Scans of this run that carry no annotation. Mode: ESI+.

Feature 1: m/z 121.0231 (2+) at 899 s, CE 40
[
81.0449 : 100
53.4133 : 65
66.8204 : 65
134.1187 : 64
94.0407 : 64
88.6207 : 61
144.9175 : 61
72.8529 : 59
74.6690 : 58
73.3199 : 55
]

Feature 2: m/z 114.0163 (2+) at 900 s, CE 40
[
90.0005 : 100
99.0059 : 95
100.0057 : 76
71.0290 : 73
91.0007 : 65
83.0605 : 65
74.0600 : 32
121.9659 : 31
80.0344 : 16
54.0343 : 16
119.9569 : 14
108.0117 : 14
137.9675 : 12
123.9643 : 10
55.0547 : 10
121.9576 : 9
73.0756 : 9
73.7117 : 9
140.3490 : 8
186.8471 : 8
208.1181 : 8
62.9294 : 8
]

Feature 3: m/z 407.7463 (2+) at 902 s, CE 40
[
86.0965 : 100
184.0731 : 81
478.3283 : 50
124.9997 : 32
71.0731 : 27
189.0059 : 26
264.2673 : 18
57.0700 : 17
82.0651 : 9
71.0858 : 8
163.0160 : 7
98.9849 : 7
169.0147 : 7
140.9849 : 7
81.0701 : 6
157.0149 : 6
337.1670 : 6
436.6555 : 6
174.9911 : 6
85.1010 : 5
95.0856 : 5
244.6399 : 5
]

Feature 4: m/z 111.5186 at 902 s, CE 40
[
97.0095 : 100
88.0042 : 54
98.0068 : 42
89.0021 : 25
106.0150 : 9
57.9352 : 5
108.8463 : 4
]

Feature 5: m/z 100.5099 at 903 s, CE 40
[
60.0447 : 100
59.0606 : 21
]

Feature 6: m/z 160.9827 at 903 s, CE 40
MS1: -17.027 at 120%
[
120.0558 : 100
73.0543 : 70
83.9958 : 70
]

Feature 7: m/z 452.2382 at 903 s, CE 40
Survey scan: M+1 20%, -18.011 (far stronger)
[
77.0417 : 100
452.2409 : 93
93.0365 : 57
91.0572 : 42
79.0208 : 18
59.0313 : 11
75.0262 : 10
76.0251 : 10
294.8694 : 9
135.8509 : 9
81.0006 : 9
444.3279 : 9
296.8189 : 9
180.0139 : 8
126.9273 : 7
]

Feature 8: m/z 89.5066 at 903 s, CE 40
[
72.0807 : 100
72.0481 : 87
59.4946 : 82
]

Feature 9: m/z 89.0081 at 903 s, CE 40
[
70.0652 : 100
72.0445 : 62
60.0445 : 24
55.0546 : 20
]

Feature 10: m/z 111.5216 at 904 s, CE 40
[
97.0096 : 100
88.0041 : 52
98.0069 : 41
89.0018 : 30
106.0151 : 7
106.8866 : 6
50.0248 : 5
82.9834 : 5
]

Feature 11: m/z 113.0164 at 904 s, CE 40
[
98.0072 : 100
89.0018 : 44
107.0125 : 12
90.0008 : 10
]

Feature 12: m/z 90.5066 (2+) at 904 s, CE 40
[
85.7104 : 100
112.6709 : 96
162.6400 : 94
102.8441 : 93
110.2383 : 92
69.4340 : 87
]

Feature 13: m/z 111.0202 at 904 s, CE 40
[
97.0094 : 100
88.0043 : 85
89.0018 : 25
98.0073 : 14
87.0040 : 12
78.9989 : 9
106.0147 : 8
99.9456 : 7
84.9500 : 6
]

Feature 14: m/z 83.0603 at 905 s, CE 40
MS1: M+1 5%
[
83.0604 : 100
56.0498 : 65
]

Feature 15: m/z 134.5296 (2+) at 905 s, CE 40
[
99.0060 : 100
90.0008 : 57
100.0058 : 52
91.0007 : 36
101.5085 : 27
119.9573 : 17
110.5140 : 15
102.5084 : 15
108.0115 : 14
137.9673 : 13
120.9651 : 11
109.0110 : 10
121.9570 : 9
111.5135 : 9
90.5023 : 6
139.9672 : 6
113.0167 : 4
]

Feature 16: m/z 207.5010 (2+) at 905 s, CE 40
[
84.9598 : 100
115.9639 : 45
102.9705 : 14
133.9744 : 13
143.9967 : 10
155.9745 : 9
116.9718 : 9
290.1676 : 8
307.5614 : 8
127.9109 : 8
71.0406 : 8
370.8199 : 7
175.8344 : 7
69.3671 : 7
227.7680 : 7
404.6482 : 7
65.9251 : 7
82.0669 : 7
78.6872 : 6
]

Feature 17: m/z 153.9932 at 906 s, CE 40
[
98.0072 : 100
89.0020 : 70
99.0058 : 29
117.9593 : 28
90.0006 : 18
135.9698 : 17
107.0124 : 14
118.9676 : 12
112.0177 : 12
101.0106 : 7
119.9572 : 6
137.9676 : 5
100.0059 : 4
140.9755 : 4
113.0167 : 4
59.9304 : 4
]

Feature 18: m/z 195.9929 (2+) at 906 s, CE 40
[
155.9745 : 100
125.9640 : 75
68.9429 : 57
178.9910 : 43
149.9614 : 42
51.9402 : 39
102.9481 : 23
143.9747 : 23
126.9717 : 22
95.0491 : 21
141.9594 : 16
131.9503 : 15
118.9435 : 15
167.9722 : 14
85.9454 : 14
103.9558 : 14
84.9371 : 14
172.9780 : 14
120.9587 : 13
71.9405 : 12
231.6114 : 12
144.9829 : 12
]

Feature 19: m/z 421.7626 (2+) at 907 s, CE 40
[
86.0964 : 100
506.3597 : 49
184.0734 : 43
125.0001 : 23
504.3452 : 16
163.0160 : 16
71.0733 : 13
189.0052 : 11
175.7694 : 10
598.9619 : 10
174.9895 : 10
507.3607 : 10
81.8283 : 10
195.4794 : 10
180.1953 : 9
272.9947 : 9
274.2740 : 9
206.5412 : 9
]

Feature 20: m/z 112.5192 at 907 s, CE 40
[
98.0072 : 100
89.0020 : 34
99.0059 : 21
90.0006 : 8
65.0833 : 5
]

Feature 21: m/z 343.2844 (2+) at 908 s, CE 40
[
184.0734 : 100
86.0963 : 50
124.9997 : 40
264.2677 : 29
57.0702 : 9
82.0652 : 9
652.7471 : 8
262.2539 : 7
229.5253 : 7
63.6514 : 7
]

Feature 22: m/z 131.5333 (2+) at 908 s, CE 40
[
97.0095 : 100
88.0043 : 61
98.0072 : 27
115.9638 : 23
99.5120 : 21
89.0020 : 17
106.0146 : 15
133.9744 : 15
108.5174 : 14
116.9718 : 9
117.9594 : 6
100.5100 : 5
138.9797 : 4
97.5113 : 4
135.9696 : 3
109.5154 : 3
107.0124 : 3
]

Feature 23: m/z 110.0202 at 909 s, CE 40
[
87.0039 : 100
88.0044 : 73
97.0095 : 62
96.0094 : 26
106.0153 : 8
74.9978 : 8
53.0105 : 8
94.9878 : 6
56.0304 : 6
]

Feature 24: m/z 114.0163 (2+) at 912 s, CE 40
[
83.0604 : 100
99.0061 : 72
90.0008 : 66
71.0293 : 59
100.0055 : 49
91.0007 : 49
74.0599 : 37
92.0829 : 37
121.9660 : 37
80.0342 : 20
101.5089 : 15
119.9573 : 14
56.0497 : 12
96.0805 : 12
148.5018 : 11
121.9571 : 10
54.0341 : 9
137.9681 : 9
117.7162 : 9
73.0757 : 9
65.0580 : 9
132.3553 : 9
]

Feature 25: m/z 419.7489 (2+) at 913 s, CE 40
[
86.0966 : 100
478.3265 : 33
124.9998 : 28
184.0736 : 27
163.0162 : 11
71.0731 : 10
154.9989 : 10
502.3309 : 10
169.0158 : 9
81.0699 : 7
447.7016 : 7
644.3527 : 7
388.7306 : 7
67.0544 : 6
140.9848 : 6
189.0071 : 6
131.0002 : 6
76.7355 : 6
691.2438 : 6
150.2335 : 6
82.2131 : 5
158.1594 : 5
]

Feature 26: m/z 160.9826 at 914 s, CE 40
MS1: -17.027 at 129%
[
120.0559 : 100
76.0371 : 45
78.9754 : 39
]

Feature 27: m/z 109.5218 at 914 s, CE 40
[
87.0040 : 100
74.9976 : 30
96.0093 : 26
69.0450 : 15
84.0027 : 14
98.0135 : 10
71.9402 : 7
86.0065 : 5
65.9922 : 5
77.9986 : 5
68.0495 : 5
]

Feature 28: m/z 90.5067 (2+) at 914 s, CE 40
[
92.0834 : 100
53.7108 : 45
64.6416 : 44
101.1700 : 44
100.7024 : 44
158.3181 : 43
109.0758 : 40
133.7659 : 40
104.4172 : 39
]

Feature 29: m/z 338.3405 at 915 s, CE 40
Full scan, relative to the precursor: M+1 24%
[
57.0704 : 100
95.0853 : 92
67.0543 : 89
55.0546 : 85
69.0699 : 81
338.3394 : 80
70.9416 : 63
148.9476 : 63
53.0090 : 58
]

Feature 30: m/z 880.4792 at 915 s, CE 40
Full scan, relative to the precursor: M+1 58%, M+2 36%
[
104.1066 : 100
305.9795 : 79
880.4694 : 28
86.0964 : 25
627.2466 : 16
]

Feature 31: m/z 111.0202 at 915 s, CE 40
[
97.0096 : 100
88.0043 : 64
98.0070 : 25
87.0040 : 12
89.0022 : 7
56.9587 : 5
]

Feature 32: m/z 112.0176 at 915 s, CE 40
[
97.0094 : 100
98.0074 : 82
89.0021 : 61
88.0041 : 53
57.9352 : 14
103.8528 : 12
]

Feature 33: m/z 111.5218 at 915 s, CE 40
[
97.0095 : 100
88.0042 : 65
89.0022 : 39
98.0073 : 35
106.0147 : 9
82.8825 : 5
86.9859 : 5
]

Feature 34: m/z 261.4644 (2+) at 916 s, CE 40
[
155.9744 : 100
55.6065 : 96
130.5497 : 90
336.3264 : 86
425.7605 : 85
152.5634 : 84
265.8982 : 81
53.0231 : 78
150.6152 : 76
109.7427 : 73
]

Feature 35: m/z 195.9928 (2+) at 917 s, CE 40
[
155.9741 : 100
102.9482 : 55
125.9642 : 50
149.9615 : 42
68.9429 : 40
178.9909 : 24
143.9747 : 24
95.0493 : 22
84.9375 : 21
51.9402 : 18
144.9827 : 14
167.9728 : 14
156.9749 : 13
273.3324 : 13
309.4902 : 12
53.4031 : 11
126.7443 : 11
54.4665 : 11
99.7398 : 11
83.9300 : 11
183.8306 : 10
326.2787 : 10
]

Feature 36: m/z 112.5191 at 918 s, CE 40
[
98.0072 : 100
89.0021 : 53
90.0008 : 11
107.0124 : 8
99.0057 : 5
]

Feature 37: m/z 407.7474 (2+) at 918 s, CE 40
[
86.0964 : 100
184.0732 : 76
478.3254 : 41
149.0225 : 38
124.9997 : 23
57.0701 : 21
189.0050 : 18
264.2679 : 11
174.9901 : 8
140.9842 : 8
71.0858 : 8
337.1627 : 7
71.0730 : 7
93.0368 : 7
95.0856 : 7
69.0699 : 7
130.9997 : 7
262.2509 : 6
183.0317 : 6
81.0701 : 5
108.6864 : 5
163.0161 : 5
]

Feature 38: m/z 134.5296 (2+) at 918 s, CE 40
[
99.0060 : 100
90.0006 : 52
100.0059 : 51
91.0005 : 32
101.5085 : 25
119.9574 : 19
110.5139 : 16
102.5084 : 15
137.9675 : 15
108.0116 : 10
120.9648 : 9
121.9566 : 8
111.5137 : 8
109.0110 : 7
139.9671 : 6
113.0167 : 6
99.5078 : 6
142.9730 : 5
94.0399 : 4
90.5027 : 4
61.9280 : 4
]

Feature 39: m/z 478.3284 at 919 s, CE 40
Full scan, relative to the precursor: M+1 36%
[
86.0966 : 100
478.3339 : 95
71.0731 : 32
163.0161 : 22
125.0004 : 21
224.1062 : 20
397.4876 : 17
204.0743 : 17
162.1874 : 17
150.0365 : 15
]

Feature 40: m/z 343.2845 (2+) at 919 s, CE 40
[
184.0731 : 100
86.0964 : 52
264.2690 : 41
124.9998 : 32
82.0651 : 30
265.2731 : 9
412.9742 : 9
327.0963 : 8
514.1500 : 8
242.2875 : 8
486.1653 : 8
212.5495 : 8
67.1065 : 8
419.2396 : 8
488.4922 : 8
209.9100 : 7
118.9374 : 7
89.0795 : 7
69.1386 : 7
161.5640 : 6
68.3434 : 6
]

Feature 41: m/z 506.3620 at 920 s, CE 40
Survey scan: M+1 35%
[
86.0966 : 100
506.3613 : 35
71.0730 : 26
478.2564 : 24
163.0158 : 22
126.9773 : 21
]

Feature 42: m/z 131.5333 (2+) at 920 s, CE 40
[
97.0095 : 100
88.0043 : 60
98.0072 : 30
99.5120 : 23
115.9638 : 21
89.0021 : 16
133.9744 : 14
106.0146 : 14
108.5174 : 12
116.9719 : 9
100.5100 : 7
117.9594 : 5
97.5116 : 5
138.9798 : 5
107.0122 : 4
135.9698 : 4
109.5154 : 4
]

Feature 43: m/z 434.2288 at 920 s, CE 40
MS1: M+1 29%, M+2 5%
[
77.0418 : 100
93.0368 : 57
91.0575 : 55
59.0314 : 30
61.0107 : 29
75.0262 : 26
79.0210 : 24
411.2147 : 17
73.0469 : 12
105.0730 : 10
100.0576 : 8
95.0161 : 7
62.9900 : 5
434.2289 : 4
114.0731 : 4
116.0528 : 4
77.0055 : 3
55.0546 : 3
83.0856 : 3
69.0699 : 3
]

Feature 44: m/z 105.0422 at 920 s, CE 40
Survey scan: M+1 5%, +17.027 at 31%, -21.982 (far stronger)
[
105.0449 : 100
64.0160 : 94
60.0810 : 23
96.0440 : 13
58.0655 : 8
]

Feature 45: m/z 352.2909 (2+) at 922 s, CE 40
[
184.0732 : 100
230.1393 : 79
86.0966 : 48
148.0867 : 40
264.2694 : 36
81.0702 : 29
95.0856 : 20
67.0544 : 18
124.9997 : 16
82.0648 : 14
55.0546 : 13
57.0704 : 11
335.2936 : 11
262.2503 : 10
179.0477 : 10
229.9587 : 10
470.6410 : 10
83.0858 : 9
69.0699 : 9
124.0874 : 9
107.0858 : 9
116.3601 : 8
]

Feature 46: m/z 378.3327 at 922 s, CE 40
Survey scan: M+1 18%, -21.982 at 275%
[
378.3320 : 100
340.8831 : 15
92.0831 : 12
253.8608 : 12
270.0027 : 12
184.0723 : 12
]

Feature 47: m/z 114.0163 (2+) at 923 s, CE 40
[
99.0059 : 100
100.0060 : 98
83.0605 : 74
90.0007 : 72
71.0291 : 69
91.0008 : 54
74.0601 : 23
92.0770 : 22
119.9573 : 21
80.0344 : 20
121.9658 : 20
121.9571 : 19
73.0760 : 17
101.5087 : 15
137.9675 : 15
82.5370 : 12
168.6142 : 12
109.0119 : 11
185.2312 : 10
63.1343 : 10
62.9192 : 10
69.0700 : 10
]

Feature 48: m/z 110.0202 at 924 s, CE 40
[
97.0097 : 100
88.0043 : 89
87.0041 : 74
96.0092 : 37
74.9976 : 29
69.0449 : 13
84.0029 : 11
77.9986 : 9
96.8727 : 8
]

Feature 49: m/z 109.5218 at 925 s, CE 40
[
87.0039 : 100
74.9978 : 22
96.0094 : 21
84.0028 : 15
98.0137 : 15
69.0449 : 12
71.9404 : 7
86.0066 : 6
72.9372 : 4
]

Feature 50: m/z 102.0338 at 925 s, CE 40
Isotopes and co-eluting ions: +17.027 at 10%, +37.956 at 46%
[
60.0447 : 100
59.0607 : 27
61.0399 : 10
61.0480 : 4
]

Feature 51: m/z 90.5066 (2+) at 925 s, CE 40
[
61.0866 : 100
60.4393 : 91
]

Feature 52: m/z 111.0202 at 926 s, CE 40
[
97.0095 : 100
88.0042 : 62
98.0076 : 21
87.0041 : 13
106.0146 : 7
89.0020 : 7
92.9828 : 5
93.8624 : 5
]

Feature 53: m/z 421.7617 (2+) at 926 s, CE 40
[
86.0963 : 100
184.0733 : 42
92.0762 : 36
506.3558 : 30
124.9996 : 14
71.0728 : 11
131.0001 : 10
163.0152 : 10
510.5540 : 10
733.7891 : 8
79.4058 : 8
174.9912 : 8
451.2207 : 8
67.9922 : 8
60.0815 : 8
193.0557 : 8
314.4678 : 8
140.8818 : 8
94.8087 : 7
276.7727 : 7
79.9022 : 7
95.4283 : 7
]

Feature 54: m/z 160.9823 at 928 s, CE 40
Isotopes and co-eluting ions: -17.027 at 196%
[
120.0555 : 100
119.0596 : 50
93.0450 : 48
77.0289 : 45
87.0908 : 41
118.1541 : 36
]

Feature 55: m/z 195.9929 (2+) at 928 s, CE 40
[
155.9741 : 100
68.9429 : 64
143.9746 : 57
102.9482 : 56
125.9638 : 55
178.9900 : 27
95.0491 : 27
84.9378 : 22
51.9404 : 21
149.9621 : 19
252.7080 : 15
141.9592 : 15
113.9634 : 14
142.1520 : 14
167.9730 : 14
294.0038 : 13
228.0912 : 13
238.3493 : 13
83.9300 : 13
126.1475 : 13
153.9314 : 13
199.5488 : 13
]

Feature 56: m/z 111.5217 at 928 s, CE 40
[
97.0096 : 100
88.0040 : 77
98.0072 : 60
89.0021 : 43
106.0146 : 9
]

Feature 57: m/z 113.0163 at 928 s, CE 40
[
98.0072 : 100
89.0021 : 59
90.0009 : 18
83.0605 : 16
]

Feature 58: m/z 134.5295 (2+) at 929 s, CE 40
[
99.0059 : 100
100.0058 : 59
90.0008 : 56
91.0007 : 36
101.5084 : 25
119.9570 : 19
108.0114 : 17
137.9677 : 14
102.5084 : 14
110.5137 : 13
121.9566 : 9
139.9669 : 9
120.9654 : 8
111.5139 : 7
109.0110 : 6
98.5084 : 6
99.5078 : 5
122.9648 : 5
]

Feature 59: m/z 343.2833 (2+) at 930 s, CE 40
[
184.0733 : 100
86.0966 : 55
264.2678 : 51
125.0001 : 21
82.0651 : 17
265.2692 : 12
423.4781 : 11
60.0894 : 10
60.0812 : 10
304.1351 : 10
316.1695 : 10
615.3777 : 10
79.7786 : 9
61.4620 : 9
57.2717 : 9
65.7807 : 9
68.2775 : 8
]

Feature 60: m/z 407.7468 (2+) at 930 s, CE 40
[
149.0233 : 100
86.0966 : 34
184.0730 : 29
478.3278 : 22
57.0701 : 14
124.9998 : 13
71.0856 : 12
69.0701 : 11
189.0060 : 10
150.0268 : 9
167.0344 : 9
71.0731 : 8
163.0154 : 8
174.9900 : 4
264.2682 : 4
93.0368 : 4
337.1647 : 3
95.0856 : 3
479.3340 : 3
]

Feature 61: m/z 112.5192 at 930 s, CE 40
[
98.0073 : 100
89.0020 : 65
83.0603 : 17
99.0060 : 13
62.9634 : 7
]

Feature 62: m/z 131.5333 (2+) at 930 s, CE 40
[
97.0096 : 100
88.0041 : 57
98.0072 : 24
99.5121 : 23
115.9638 : 20
133.9744 : 13
108.5174 : 13
106.0146 : 13
89.0018 : 12
116.9718 : 9
100.5100 : 5
117.9593 : 5
97.5115 : 4
138.9797 : 4
107.0124 : 4
78.9988 : 3
109.5151 : 3
]

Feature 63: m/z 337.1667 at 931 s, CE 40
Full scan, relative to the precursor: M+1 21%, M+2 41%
[
184.0731 : 100
235.2596 : 80
79.0546 : 74
86.0957 : 73
78.9655 : 72
82.9792 : 72
172.8366 : 71
103.1233 : 70
]

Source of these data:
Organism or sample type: Canis lupus familiaris
MS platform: Thermo Q Exactive Orbitrap
Sample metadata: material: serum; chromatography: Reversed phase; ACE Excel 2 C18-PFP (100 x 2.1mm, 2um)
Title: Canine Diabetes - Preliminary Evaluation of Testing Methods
